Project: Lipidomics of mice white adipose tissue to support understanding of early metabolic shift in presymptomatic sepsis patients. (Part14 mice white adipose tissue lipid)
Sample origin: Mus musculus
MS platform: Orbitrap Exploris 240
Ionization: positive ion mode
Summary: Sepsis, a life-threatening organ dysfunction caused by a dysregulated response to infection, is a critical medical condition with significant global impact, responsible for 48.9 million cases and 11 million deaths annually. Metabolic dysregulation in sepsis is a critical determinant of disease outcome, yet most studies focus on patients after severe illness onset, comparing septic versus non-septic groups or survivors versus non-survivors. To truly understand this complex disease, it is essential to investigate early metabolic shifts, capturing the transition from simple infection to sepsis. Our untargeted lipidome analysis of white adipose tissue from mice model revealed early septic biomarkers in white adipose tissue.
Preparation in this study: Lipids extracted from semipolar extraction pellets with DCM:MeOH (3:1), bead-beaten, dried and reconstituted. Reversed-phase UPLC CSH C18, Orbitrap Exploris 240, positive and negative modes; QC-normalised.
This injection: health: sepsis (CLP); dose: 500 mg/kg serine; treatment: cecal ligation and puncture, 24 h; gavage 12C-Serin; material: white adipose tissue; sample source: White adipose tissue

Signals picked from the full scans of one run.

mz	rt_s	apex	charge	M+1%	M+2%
659.501	828	1.1e7	1	44	14
1264.065	828	6.7e6	1	85	38
666.603	828	4.8e6	1	46	-
680.619	828	4.5e6	1	52	12
603.535	828	3.7e6	1	52	12
339.289	828	3.1e6	1	22	-
1236.177	832	1.1e7	1	115	-
1176.210	832	1.1e7	1	113	-
1292.239	832	6.8e6	1	120	-
1232.273	832	5.6e6	1	116	-
1074.288	832	5.6e6	1	100	101
1026.193	834	1.3e7	1	102	96
664.588	834	5.8e6	1	49	-
669.543	834	3.4e6	1	42	10
646.613	835	3.7e6	1	58	14
1248.374	837	1.3e7	1	105	104
1074.287	837	6.4e6	1	95	90
1130.349	837	4.6e6	1	109	-
1222.530	837	3.6e6	1	75	-
1241.274	837	3.0e6	1	108	-
1220.345	837	5.1e8	1	120	-
1276.408	837	5.0e7	1	116	-
202.078	837	1.3e7	1	11	-
1262.385	837	9.1e6	1	103	93
1222.158	837	3.9e6	1	78	47
1261.373	837	3.0e6	-	-	-
1192.315	838	6.4e6	1	61	36
1190.315	838	4.9e6	1	104	-
1134.254	838	3.6e6	1	112	-
801.684	839	1.3e7	1	52	14
737.546	839	9.8e6	1	30	-
1327.227	839	4.7e6	1	118	78
1236.177	839	4.5e6	1	105	98
1292.240	839	3.8e6	1	114	-
1068.366	839	3.2e6	1	102	93
1040.336	840	1.7e8	1	99	92
1096.398	840	8.5e6	1	107	101
1056.276	841	8.3e6	1	105	95
564.644	841	3.3e6	1	35	-
860.326	842	7.5e6	1	82	62
1176.210	843	2.9e7	1	114	-
1232.272	843	9.4e6	1	110	-
1075.288	843	6.7e6	1	93	59
1130.349	843	3.6e6	1	108	98
1074.287	844	6.0e6	-	-	-
654.567	845	3.9e6	1	44	12
1116.243	848	1.9e7	1	105	108
1172.305	848	5.0e6	1	103	106
1326.228	849	3.5e6	-	-	-
996.310	849	1.7e7	1	96	90
1176.210	850	1.4e7	1	116	-
1232.273	850	6.1e6	1	112	-
680.583	851	3.4e7	1	45	11
685.538	851	1.2e7	1	47	13
736.644	851	9.8e6	1	48	14
701.512	851	7.1e6	1	48	14
722.630	851	5.9e6	1	47	12
708.610	851	5.0e6	1	45	-
832.240	852	7.2e6	1	78	67
736.543	852	2.0e7	-	-	-
966.226	852	7.8e6	1	87	102
816.300	852	3.0e6	1	76	72
706.598	853	2.5e7	1	50	-
1323.398	853	9.4e6	1	104	74
711.553	853	7.6e6	1	44	17
1322.396	853	7.0e6	-	-	-
1294.365	854	3.5e8	1	123	-
1350.427	854	4.1e7	1	130	-
202.078	854	8.3e6	1	11	-
1336.401	854	7.5e6	1	109	103
762.661	854	6.0e6	1	56	14
727.527	854	4.5e6	1	51	21
732.614	855	3.2e6	1	50	-
815.700	856	1.5e7	1	56	16
619.527	858	2.1e7	1	41	9
614.572	858	1.3e7	1	40	8
1216.065	858	1.1e7	1	79	33
579.535	858	7.1e6	1	40	9
635.501	858	5.8e6	1	41	13
1269.259	858	3.1e6	1	71	-
1056.275	859	5.8e6	1	92	85
1114.355	860	1.2e8	1	104	100
1170.417	860	9.6e6	1	103	109
1130.295	861	3.9e6	1	113	-
648.629	864	4.8e6	1	45	10
670.611	864	3.2e6	1	43	11
934.345	866	6.4e6	1	85	72
1266.261	867	3.1e6	1	122	-
1368.384	868	2.1e8	1	131	-
1424.446	868	2.7e7	1	137	-
1410.420	868	4.6e6	1	136	-
1057.277	868	3.6e6	1	87	63
1056.276	868	3.2e6	-	-	-
1070.329	869	8.9e6	1	103	104
1396.411	869	5.3e6	1	137	-
592.676	875	4.5e6	1	43	11
906.259	875	3.5e6	1	89	82
1188.373	877	7.4e7	1	113	-
682.598	877	8.6e6	1	48	13
1244.436	877	7.0e6	1	120	-
